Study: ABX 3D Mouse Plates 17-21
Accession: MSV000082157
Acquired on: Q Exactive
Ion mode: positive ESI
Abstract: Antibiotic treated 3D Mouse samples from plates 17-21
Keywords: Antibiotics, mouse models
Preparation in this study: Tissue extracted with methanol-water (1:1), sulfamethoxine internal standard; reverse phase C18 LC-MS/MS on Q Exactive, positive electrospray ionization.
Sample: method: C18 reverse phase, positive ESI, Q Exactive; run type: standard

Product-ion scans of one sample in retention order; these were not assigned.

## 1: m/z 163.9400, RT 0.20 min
1) 82.0139 ... 306
2) 100.0243 ... 1000
3) 115.9541 ... 43
4) 118.0348 ... 313
5) 121.9574 ... 47
6) 123.0402 ... 44
7) 140.9721 ... 41

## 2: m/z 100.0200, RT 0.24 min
1) 57.9353 ... 134
2) 58.9331 ... 310
3) 58.9983 ... 587
4) 59.9307 ... 109
5) 59.9409 ... 676
6) 59.9991 ... 51
7) 72.9374 ... 69
8) 75.9355 ... 60
9) 77.0085 ... 359
10) 82.0139 ... 1000
11) 83.0146 ... 41
12) 88.0044 ... 62
13) 95.0189 ... 86

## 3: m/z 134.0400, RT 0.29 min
1) 74.9278 ... 183
2) 74.9378 ... 202
3) 75.9356 ... 343
4) 78.9971 ... 124
5) 84.9598 ... 244
6) 93.9459 ... 144
7) 97.0076 ... 492
8) 102.0130 ... 124
9) 111.0232 ... 625
10) 115.9541 ... 80
11) 115.9640 ... 203
12) 116.9619 ... 180
13) 120.0235 ... 1000
14) 134.0391 ... 356

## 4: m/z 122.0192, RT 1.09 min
1) 60.9869 ... 40
2) 62.9295 ... 15
3) 78.9972 ... 73
4) 79.0181 ... 11
5) 84.9598 ... 115
6) 88.0231 ... 10
7) 97.0076 ... 231
8) 99.0031 ... 34
9) 100.0243 ... 28
10) 102.9702 ... 12
11) 104.0085 ... 39
12) 107.0728 ... 15
13) 116.9664 ... 11
14) 122.0191 ... 1000

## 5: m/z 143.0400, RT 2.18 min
1) 60.9869 ... 44
2) 78.9972 ... 89
3) 84.9598 ... 220
4) 97.0076 ... 256
5) 102.0130 ... 110
6) 120.0236 ... 1000

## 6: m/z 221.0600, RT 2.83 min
1) 108.0683 ... 52
2) 185.0822 ... 201
3) 186.0900 ... 506
4) 187.0938 ... 32
5) 221.0589 ... 1000

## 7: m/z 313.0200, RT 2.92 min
1) 65.0390 ... 125
2) 93.0332 ... 74
3) 120.0442 ... 219
4) 130.0169 ... 215
5) 136.0393 ... 286
6) 138.0549 ... 43
7) 148.0506 ... 196
8) 184.0062 ... 1000
9) 185.0093 ... 42

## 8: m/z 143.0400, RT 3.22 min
1) 60.9581 ... 44
2) 60.9869 ... 46
3) 78.9971 ... 76
4) 84.9597 ... 140
5) 97.0075 ... 237
6) 102.0130 ... 99
7) 118.9674 ... 124
8) 120.0235 ... 1000
9) 120.9648 ... 55

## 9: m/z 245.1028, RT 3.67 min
1) 51.2044 ... 55
2) 54.3901 ... 49
3) 60.8078 ... 61
4) 61.5000 ... 51
5) 108.2910 ... 60
6) 115.4955 ... 57
7) 173.0583 ... 377
8) 230.0803 ... 301
9) 245.1033 ... 1000

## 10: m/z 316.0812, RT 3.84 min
1) 66.9283 ... 53
2) 72.0855 ... 62
3) 86.8648 ... 69
4) 252.8734 ... 124
5) 298.0717 ... 143
6) 316.0814 ... 1000

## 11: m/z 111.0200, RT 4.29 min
1) 55.9349 ... 149
2) 69.9343 ... 182
3) 70.9421 ... 280
4) 70.9582 ... 953
5) 72.9375 ... 56
6) 77.9988 ... 88
7) 87.0040 ... 294
8) 88.0043 ... 1000
9) 88.9525 ... 78
10) 88.9684 ... 299
11) 89.0020 ... 154
12) 97.0096 ... 404
13) 98.0072 ... 50

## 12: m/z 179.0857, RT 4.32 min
1) 56.9653 ... 218
2) 72.9374 ... 14
3) 97.9914 ... 101
4) 113.9637 ... 16
5) 116.0019 ... 34
6) 116.9717 ... 31
7) 119.0492 ... 16
8) 140.9512 ... 9
9) 155.9746 ... 45
10) 156.9695 ... 28
11) 179.0854 ... 1000

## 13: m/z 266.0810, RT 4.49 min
1) 135.1223 ... 48
2) 164.7961 ... 62
3) 182.0964 ... 68
4) 192.9110 ... 287
5) 202.8954 ... 318
6) 210.0911 ... 322
7) 210.9207 ... 82
8) 220.9062 ... 1000
9) 238.9170 ... 95
10) 262.1974 ... 55
11) 266.0806 ... 818

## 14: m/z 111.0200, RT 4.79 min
1) 55.9348 ... 92
2) 69.9343 ... 136
3) 70.9421 ... 233
4) 70.9581 ... 760
5) 77.9988 ... 111
6) 87.0040 ... 476
7) 88.0042 ... 1000
8) 88.9524 ... 79
9) 88.9684 ... 244
10) 89.0018 ... 168
11) 97.0095 ... 369
12) 98.0072 ... 76

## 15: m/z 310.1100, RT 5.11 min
1) 76.0347 ... 43
2) 199.8809 ... 44
3) 238.0852 ... 380
4) 263.9032 ... 59
5) 275.1935 ... 43
6) 282.0771 ... 226
7) 310.1068 ... 1000

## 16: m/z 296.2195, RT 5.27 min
1) 54.9913 ... 28
2) 69.0921 ... 30
3) 84.9598 ... 55
4) 97.0604 ... 33
5) 183.0001 ... 33
6) 204.9330 ... 44
7) 208.8837 ... 52
8) 231.8992 ... 258
9) 232.9291 ... 296
10) 250.9394 ... 161
11) 296.2191 ... 1000

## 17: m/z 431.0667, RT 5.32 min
1) 241.1097 ... 112
2) 285.0998 ... 55
3) 313.1305 ... 1000
4) 314.1337 ... 100
5) 431.0671 ... 65

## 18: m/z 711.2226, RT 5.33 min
1) 276.0901 ... 55
2) 316.0855 ... 122
3) 370.0589 ... 50
4) 398.0912 ... 1000
5) 399.0938 ... 90
6) 416.1020 ... 212

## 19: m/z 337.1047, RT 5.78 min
1) 147.8475 ... 6
2) 308.0878 ... 24
3) 337.1024 ... 1000

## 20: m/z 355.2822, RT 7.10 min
1) 57.0701 ... 39
2) 61.0107 ... 47
3) 71.0859 ... 66
4) 93.0366 ... 78
5) 95.0159 ... 121
6) 131.0887 ... 92
7) 184.2039 ... 55
8) 211.9276 ... 47
9) 282.8405 ... 62
10) 355.2824 ... 1000

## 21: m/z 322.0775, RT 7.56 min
1) 281.0507 ... 119
2) 283.0305 ... 155
3) 299.0611 ... 1000
4) 300.0619 ... 147

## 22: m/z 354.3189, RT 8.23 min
1) 61.0108 ... 342
2) 73.0471 ... 604
3) 75.0263 ... 312
4) 77.0055 ... 247
5) 79.0212 ... 262
6) 91.0574 ... 1000
7) 93.0366 ... 377
8) 95.0159 ... 651
9) 107.0524 ... 111
10) 117.0729 ... 422
11) 131.0886 ... 358
12) 285.0091 ... 640
13) 313.2925 ... 137
14) 331.3018 ... 216

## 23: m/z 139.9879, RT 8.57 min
1) 57.9352 ... 197
2) 74.0967 ... 60
3) 98.9613 ... 94
4) 116.9719 ... 1000
5) 139.9878 ... 46

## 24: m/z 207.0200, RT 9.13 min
1) 115.9641 ... 1000
2) 116.9724 ... 57
3) 133.9747 ... 245
4) 165.9910 ... 72
5) 184.0016 ... 103

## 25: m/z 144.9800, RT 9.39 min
1) 62.9294 ... 219
2) 103.9555 ... 118
3) 121.9661 ... 1000

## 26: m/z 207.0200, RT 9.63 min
1) 115.9640 ... 1000
2) 133.9744 ... 195
3) 165.9914 ... 65
4) 184.0016 ... 102

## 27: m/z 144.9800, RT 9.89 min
1) 62.9294 ... 230
2) 103.9555 ... 134
3) 121.9661 ... 1000
4) 144.9826 ... 43

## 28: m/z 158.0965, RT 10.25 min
1) 90.9766 ... 439
2) 102.0911 ... 50
3) 117.9592 ... 76
4) 131.1235 ... 42
5) 158.0964 ... 1000

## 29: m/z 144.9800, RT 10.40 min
1) 62.9294 ... 232
2) 103.9555 ... 114
3) 121.9661 ... 1000
4) 144.9821 ... 47

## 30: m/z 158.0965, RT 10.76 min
1) 58.9324 ... 27
2) 90.9766 ... 338
3) 158.0964 ... 1000

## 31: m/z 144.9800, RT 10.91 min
1) 62.9294 ... 237
2) 103.9555 ... 123
3) 121.9661 ... 1000
4) 144.9823 ... 41

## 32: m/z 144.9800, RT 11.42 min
1) 62.9294 ... 200
2) 103.9555 ... 116
3) 121.9661 ... 1000
4) 144.9820 ... 45

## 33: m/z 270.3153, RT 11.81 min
1) 124.0872 ... 60
2) 148.0868 ... 32
3) 158.1908 ... 58
4) 219.8870 ... 123
5) 247.8809 ... 82
6) 270.3153 ... 1000
